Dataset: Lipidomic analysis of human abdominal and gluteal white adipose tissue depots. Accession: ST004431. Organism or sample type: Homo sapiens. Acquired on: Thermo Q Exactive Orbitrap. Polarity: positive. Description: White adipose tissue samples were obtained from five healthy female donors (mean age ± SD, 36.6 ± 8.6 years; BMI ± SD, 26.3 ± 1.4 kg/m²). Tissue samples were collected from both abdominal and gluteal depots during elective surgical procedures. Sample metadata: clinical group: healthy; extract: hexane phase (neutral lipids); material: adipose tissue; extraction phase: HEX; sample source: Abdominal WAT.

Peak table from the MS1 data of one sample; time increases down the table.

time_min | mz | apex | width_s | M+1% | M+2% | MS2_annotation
17.40 | 467.4104 | 4.4e6 | 16 | 33 | - | C29H55O4+
17.40 | 495.4419 | 3.4e6 | 13 | 34 | - | C31H59O4+
17.40 | 465.3946 | 2.3e6 | 29 | 34 | - | C29H53O4+
17.45 | 712.6465 | 2.6e8 | 16 | 47 | 12 | TG 40:0, C43H82O6 [M+NH4]+
17.45 | 717.6014 | 1.8e7 | 16 | 46 | 12 | C43H82O6 [M+Na]+
17.45 | 864.7657 | 1.3e7 | 29 | 55 | - | C53H102NO7+
17.45 | 439.3789 | 3.9e6 | 21 | 26 | - |
17.45 | 733.5754 | 2.7e6 | 16 | 48 | 21 | C43H82KO6+
17.45 | 834.7186 | 2.4e6 | 37 | 54 | - |
17.45 | 523.4734 | 2.1e6 | 16 | 23 | - |
17.45 | 764.6207 | 2.1e6 | 21 | 51 | - |
17.45 | 519.4420 | 1.8e6 | 18 | 39 | - |
17.49 | 764.6776 | 4.9e8 | 21 | 53 | 15 |
17.49 | 816.7086 | 2.9e8 | 26 | 56 | 17 |
17.49 | 769.6324 | 3.8e7 | 34 | 52 | 14 |
17.49 | 800.6770 | 1.2e7 | 11 | 57 | - | C50H90NO6+
17.49 | 785.6075 | 8.0e6 | 34 | 49 | 18 |
17.49 | 491.4105 | 2.0e6 | 21 | 29 | - |
17.53 | 918.7554 | 6.9e6 | 34 | 71 | - | C59H100NO6+
17.58 | 837.6394 | 5.7e6 | 26 | 57 | 20 |
17.58 | 866.7781 | 4.6e6 | 50 | 56 | 18 |
17.58 | 995.3327 | 3.4e6 | 10 | 86 | 53 |
17.58 | 994.3306 | 3.0e6 | 13 | - | - |
17.58 | 854.7247 | 2.1e6 | 39 | 57 | - | TG 51:6, C54H92O6 [M+NH4]+
17.58 | 816.6288 | 1.8e6 | 26 | 61 | - |
17.62 | 821.6636 | 2.7e7 | 29 | 53 | 17 |
17.62 | 880.7179 | 2.3e7 | 11 | 66 | 21 |
17.62 | 904.7958 | 2.6e6 | 26 | 81 | - |
17.62 | 774.6624 | 2.1e6 | 13 | 51 | - | C48H84O6 [M+NH4]+
17.71 | 866.7241 | 1.0e7 | 55 | 62 | - | TG 52:7, C55H92O6 [M+NH4]+
17.75 | 868.7401 | 9.1e7 | 45 | 60 | - | TG 52:6, C55H94O6 [M+NH4]+
17.75 | 860.7338 | 2.4e6 | 24 | 52 | - |
17.79 | 842.7242 | 1.7e8 | 24 | 59 | - | TG 50:5, C53H92O6 [M+NH4]+
17.79 | 847.6793 | 1.9e7 | 24 | 60 | - | C53H92O6 [M+Na]+
17.79 | 863.6540 | 4.4e6 | 21 | 57 | - |
17.79 | 878.7797 | 2.3e6 | 37 | 57 | - |
17.84 | 840.7090 | 2.0e7 | 10 | 60 | - | TG 50:6, C53H90O6 [M+NH4]+
17.84 | 892.7401 | 1.1e7 | 16 | 66 | - | TG 54:8, C57H94O6 [M+NH4]+
17.84 | 845.6654 | 2.9e6 | 13 | 58 | - |
17.88 | 894.7559 | 1.2e8 | 29 | 63 | 20 |
17.93 | 752.6779 | 6.7e7 | 16 | 52 | 14 | TG 43:1, C46H86O6 [M+NH4]+
17.93 | 899.7107 | 1.7e7 | 29 | 60 | 20 |
17.93 | 757.6331 | 1.1e7 | 16 | 48 | 14 | C46H86NaO6+
17.93 | 915.6846 | 4.0e6 | 24 | 55 | - |
17.93 | 886.7492 | 2.4e6 | 32 | 65 | - |
17.93 | 944.8275 | 1.9e6 | 29 | - | - |
17.93 | 773.6069 | 1.8e6 | 16 | 42 | 16 |
17.97 | 804.7091 | 4.4e7 | 21 | 57 | 18 | TG 47:3, C50H90O6 [M+NH4]+
17.97 | 809.6646 | 7.5e6 | 21 | 53 | 13 |
17.97 | 944.7712 | 4.8e6 | 24 | 69 | - | TG 58:10, C61H98O6 [M+NH4]+
18.01 | 778.6935 | 5.9e7 | 32 | 53 | 16 | TG 45:2, C48H88O6 [M+NH4]+
18.01 | 726.6622 | 3.6e7 | 16 | 49 | 12 | TG 41:0, C44H84O6 [M+NH4]+
18.01 | 918.8127 | 1.4e7 | 42 | 64 | - |
18.01 | 783.6488 | 1.0e7 | 24 | 54 | 16 | C48H88O6 [M+Na]+
18.01 | 923.7701 | 6.4e6 | 29 | 56 | 46 |
18.01 | 731.6177 | 5.8e6 | 16 | 56 | 15 |
18.10 | 873.6953 | 1.6e7 | 37 | 60 | 21 |
18.10 | 889.6697 | 3.6e6 | 24 | 67 | - |
18.10 | 861.6954 | 2.0e6 | 18 | 53 | - |
18.15 | 892.7973 | 2.3e7 | 26 | 61 | - | C55H106NO7+
18.15 | 897.7573 | 1.1e7 | 32 | 59 | 43 |
18.15 | 835.6801 | 3.3e6 | 26 | 61 | - | C52H92O6 [M+Na]+
18.15 | 925.7260 | 2.7e6 | 24 | 56 | 33 |
18.19 | 830.7245 | 2.2e7 | 32 | 57 | - | TG 49:4, C52H92O6 [M+NH4]+
18.23 | 882.7547 | 7.7e6 | 16 | 63 | - | TG 53:6, C56H96O6 [M+NH4]+
18.28 | 866.7801 | 5.1e6 | 21 | 55 | 33 |
18.28 | 862.7497 | 2.0e6 | 18 | 57 | - |
18.32 | 797.6640 | 3.8e7 | 16 | 54 | 15 |
18.32 | 856.7400 | 1.5e7 | 32 | 65 | - | TG 51:5, C54H94O6 [M+NH4]+
18.32 | 813.6384 | 6.4e6 | 16 | 50 | 26 |
18.32 | 932.8315 | 2.4e6 | 13 | 59 | 30 |
18.41 | 823.6790 | 4.0e7 | 26 | 59 | 19 | C51H92O6 [M+Na]+
18.41 | 521.4575 | 7.9e6 | 18 | 39 | 4 | C33H62O5 [M+H-H2O]+
18.41 | 818.6615 | 6.1e6 | 21 | 70 | 24 |
18.41 | 836.7335 | 5.9e6 | 10 | 60 | 21 |
18.41 | 839.6535 | 5.8e6 | 32 | 63 | 27 |
18.41 | 549.4894 | 5.4e6 | 13 | 38 | - |
18.41 | 787.6239 | 4.0e6 | 16 | 43 | 20 |
18.41 | 601.5211 | 2.7e6 | 16 | 29 | - |
18.45 | 818.7242 | 1.2e9 | 21 | 57 | 17 |
18.45 | 766.6934 | 9.1e8 | 18 | 53 | 15 | TG 44:1, C47H88O6 [M+NH4]+
18.45 | 771.6481 | 2.9e7 | 18 | 60 | 14 | C47H88O6 [M+Na]+
18.45 | 891.6680 | 2.4e6 | 29 | - | - |
18.45 | 801.6961 | 1.8e6 | 24 | - | - |
18.50 | 493.4257 | 6.7e6 | 21 | 27 | - | C31H57O4+
18.50 | 906.8102 | 4.1e6 | 13 | 57 | - |
18.50 | 577.5190 | 2.7e6 | 16 | 38 | - | C37H69O4+
18.50 | 818.8282 | 2.4e6 | 26 | 67 | - |
18.54 | 519.4414 | 4.6e6 | 26 | 31 | - |
18.54 | 547.4729 | 3.7e6 | 29 | - | - | C35H63O4+
18.58 | 792.7090 | 1.1e9 | 31 | 54 | 16 | TG 46:2, C49H90O6 [M+NH4]+
18.58 | 740.6777 | 4.2e8 | 16 | 51 | 13 |
18.58 | 745.6327 | 1.4e7 | 16 | 45 | 19 |
18.58 | 495.4419 | 7.0e6 | 16 | 40 | 8 | C31H59O4+
18.58 | 467.4104 | 5.8e6 | 26 | 30 | - | C29H55O4+
18.58 | 523.4730 | 5.1e6 | 13 | 39 | - | C33H63O4+
18.58 | 575.5052 | 3.1e6 | 16 | 45 | - | C37H67O4+
18.63 | 792.7694 | 3.7e6 | 16 | 60 | - |
18.63 | 740.6084 | 2.9e6 | 13 | 52 | - |
18.67 | 587.5544 | 1.9e6 | 13 | 39 | - |
18.71 | 914.7815 | 2.2e6 | 36 | 56 | - |
18.76 | 844.7398 | 7.0e8 | 37 | 58 | 18 | TG 50:4, C53H94O6 [M+NH4]+
18.76 | 849.6950 | 2.7e7 | 26 | 54 | - | C53H94NaO6+
18.76 | 865.6687 | 4.4e6 | 26 | 56 | 27 |
18.76 | 827.7103 | 1.9e6 | 29 | 66 | 44 |
18.80 | 896.7708 | 7.0e8 | 18 | 63 | 21 | TG 54:6, C57H98O6 [M+NH4]+
18.80 | 901.7257 | 2.6e7 | 16 | 62 | 22 | C57H98O6 [M+Na]+
18.80 | 917.7028 | 4.2e6 | 18 | 71 | 34 |
18.80 | 844.8073 | 2.5e6 | 21 | 68 | - |
18.80 | 897.8478 | 1.9e6 | 18 | - | - |
18.84 | 754.6931 | 5.5e7 | 13 | 54 | - | TG 43:0, C46H88O6 [M+NH4]+
18.84 | 894.7556 | 4.0e7 | 29 | 66 | - |
18.84 | 946.7865 | 2.4e7 | 18 | 65 | - |
18.84 | 888.7664 | 6.5e6 | 18 | 58 | - | C55H98O7 [M+NH4]+
18.84 | 908.7715 | 3.4e6 | 47 | 72 | - | TG 55:7, C58H98O6 [M+NH4]+
18.89 | 870.8443 | 4.6e6 | 26 | 63 | - |
18.89 | 870.6867 | 3.5e6 | 16 | 68 | - |
18.93 | 870.7556 | 7.6e8 | 16 | 61 | - | TG 52:5, C55H96O6 [M+NH4]+
18.93 | 875.7103 | 3.2e7 | 26 | 62 | - | C55H96O6 [M+Na]+
18.93 | 752.6751 | 3.6e6 | 18 | 41 | - | TG 43:1, C46H86O6 [M+NH4]+
18.93 | 943.6966 | 2.1e6 | 13 | 70 | - |
18.97 | 920.7710 | 6.9e7 | 13 | 67 | - |
18.97 | 868.7399 | 3.3e7 | 13 | 62 | - | TG 52:6, C55H94O6 [M+NH4]+
18.97 | 891.6863 | 5.8e6 | 26 | 56 | - | C55H96KO6+
18.97 | 870.8252 | 3.5e6 | 26 | 61 | - |
18.97 | 925.7246 | 3.1e6 | 16 | 64 | - |
18.97 | 972.7995 | 2.1e6 | 18 | 74 | - | TG 60:10, C63H102O6 [M+NH4]+
19.02 | 780.7093 | 1.9e8 | 16 | 52 | 15 | TG 45:1, C48H90O6 [M+NH4]+
19.02 | 832.7405 | 1.8e8 | 18 | 58 | 17 | TG 49:3, C52H94O6 [M+NH4]+
19.02 | 785.6637 | 1.0e7 | 16 | 52 | 15 | C48H90NaO6+
19.06 | 837.6951 | 1.1e7 | 18 | 56 | 18 |
19.10 | 804.7802 | 3.4e6 | 13 | 38 | - |
19.10 | 912.7634 | 2.1e6 | 16 | 57 | - |
19.15 | 806.7250 | 1.8e8 | 29 | 54 | 16 | TG 47:2, C50H92O6 [M+NH4]+
19.15 | 858.7557 | 1.4e8 | 26 | 60 | 18 | TG 51:4, C54H96O6 [M+NH4]+
19.15 | 884.7710 | 6.0e7 | 21 | 62 | 20 |
19.15 | 811.6804 | 1.2e7 | 23 | 59 | 16 | C50H92O6 [M+Na]+
19.15 | 863.7112 | 8.4e6 | 16 | 62 | 18 | C54H96O6 [M+Na]+
19.15 | 889.7266 | 3.8e6 | 18 | 63 | 18 |
19.19 | 754.6935 | 8.2e7 | 13 | 51 | 14 | TG 43:0, C46H88O6 [M+NH4]+
19.19 | 948.8021 | 5.2e7 | 13 | 68 | 26 |
19.19 | 920.8273 | 6.1e6 | 18 | 59 | - |
19.19 | 759.6495 | 5.0e6 | 13 | 61 | - | C46H88NaO6+
19.19 | 953.7556 | 2.6e6 | 10 | 70 | 35 |
19.19 | 934.7870 | 2.4e6 | 18 | 61 | - | TG 57:8, C60H100O6 [M+NH4]+
19.24 | 922.7866 | 1.8e8 | 18 | 67 | 23 | TG 56:7, C59H100O6 [M+NH4]+
19.24 | 927.7416 | 9.2e6 | 16 | 70 | 21 |
19.24 | 910.7867 | 5.2e6 | 24 | 67 | - | TG 55:6, C58H100O6 [M+NH4]+
19.24 | 943.7152 | 2.1e6 | 16 | - | - |
19.24 | 887.7516 | 1.9e6 | 10 | - | - |
19.28 | 867.6835 | 6.7e6 | 13 | 55 | 21 |
19.32 | 851.7101 | 4.3e7 | 13 | 61 | 20 | C53H96O6 [M+Na]+
19.32 | 846.6470 | 3.6e6 | 16 | - | - |
19.32 | 919.6968 | 3.1e6 | 10 | 56 | - |
19.37 | 603.5356 | 3.7e6 | 13 | 47 | - | C39H71O4+
19.37 | 803.7158 | 2.2e6 | 26 | 64 | - | C51H94O6 [M+H]+
19.41 | 820.7407 | 1.5e9 | 31 | 56 | 17 | TG 48:2, C51H94O6 [M+NH4]+
19.41 | 825.6950 | 3.2e7 | 16 | 59 | 20 | C51H94O6 [M+Na]+
19.41 | 521.4576 | 9.3e6 | 26 | 32 | - | C33H62O5 [M+H-H2O]+
19.41 | 575.5041 | 5.9e6 | 39 | - | - | C37H67O4+
19.41 | 841.6680 | 3.7e6 | 16 | 48 | - |
19.45 | 820.8220 | 9.6e6 | 31 | 57 | 18 |
19.45 | 820.6367 | 3.1e6 | 24 | - | - |
19.50 | 820.8042 | 4.7e6 | 34 | - | - |
19.54 | 549.4887 | 8.3e6 | 18 | 45 | - | C35H65O4+
19.54 | 547.4734 | 5.8e6 | 37 | 39 | - | C35H63O4+
19.54 | 577.5205 | 4.5e6 | 16 | 38 | - |
19.54 | 846.8645 | 3.6e6 | 31 | 65 | - |
19.54 | 601.5196 | 3.5e6 | 18 | 49 | - | C39H69O4+
19.54 | 829.7297 | 2.8e6 | 24 | - | - | C53H97O6+
19.54 | 496.4456 | 1.9e6 | 26 | - | - |
19.58 | 846.7559 | 1.8e9 | 29 | 59 | 19 | TG 50:3, C53H96O6 [M+NH4]+
19.58 | 794.7250 | 1.0e9 | 16 | 54 | 15 |
19.58 | 898.7865 | 9.7e8 | 24 | 62 | 20 | TG 54:5, C57H100O6 [M+NH4]+
19.58 | 799.6793 | 1.5e7 | 18 | 53 | 14 |
19.58 | 903.7423 | 1.3e7 | 42 | 71 | - | C57H100O6 [M+Na]+
19.58 | 573.4892 | 2.8e6 | 21 | 44 | - |
19.58 | 847.6502 | 2.5e6 | 29 | - | - |
19.71 | 872.6832 | 1.3e7 | 24 | 55 | - |
19.71 | 872.7011 | 1.3e7 | 24 | 61 | - |
19.71 | 599.5055 | 2.4e6 | 26 | 46 | - |
19.71 | 576.5084 | 2.3e6 | 39 | - | - |
19.76 | 768.7091 | 3.6e8 | 16 | 52 | 15 |
19.76 | 948.8029 | 1.4e7 | 29 | 64 | - |
19.76 | 523.4735 | 8.1e6 | 16 | 39 | - | C33H63O4+
19.76 | 495.4416 | 4.7e6 | 29 | - | - | C31H59O4+
19.80 | 872.8414 | 1.1e7 | 18 | 56 | - |
19.80 | 773.6659 | 7.1e6 | 18 | 50 | 16 |
19.80 | 898.8595 | 3.0e6 | 29 | 66 | - |
19.85 | 872.7716 | 1.8e9 | 24 | 61 | 20 |
19.85 | 806.7225 | 5.2e6 | 18 | 51 | - | TG 47:2, C50H92O6 [M+NH4]+
19.85 | 855.7406 | 3.3e6 | 26 | 57 | - |
19.89 | 877.7261 | 4.1e7 | 23 | 58 | - |
19.89 | 893.7022 | 5.0e6 | 23 | 59 | - |
19.93 | 922.7864 | 1.1e8 | 13 | 63 | - |
19.93 | 927.7404 | 3.3e6 | 13 | 52 | - |
19.93 | 945.7107 | 2.5e6 | 18 | - | - |
19.98 | 834.8386 | 3.2e6 | 23 | - | - |
19.98 | 787.6782 | 2.6e6 | 13 | - | - | C48H92NaO6+
19.98 | 898.6938 | 2.2e6 | 26 | - | - |
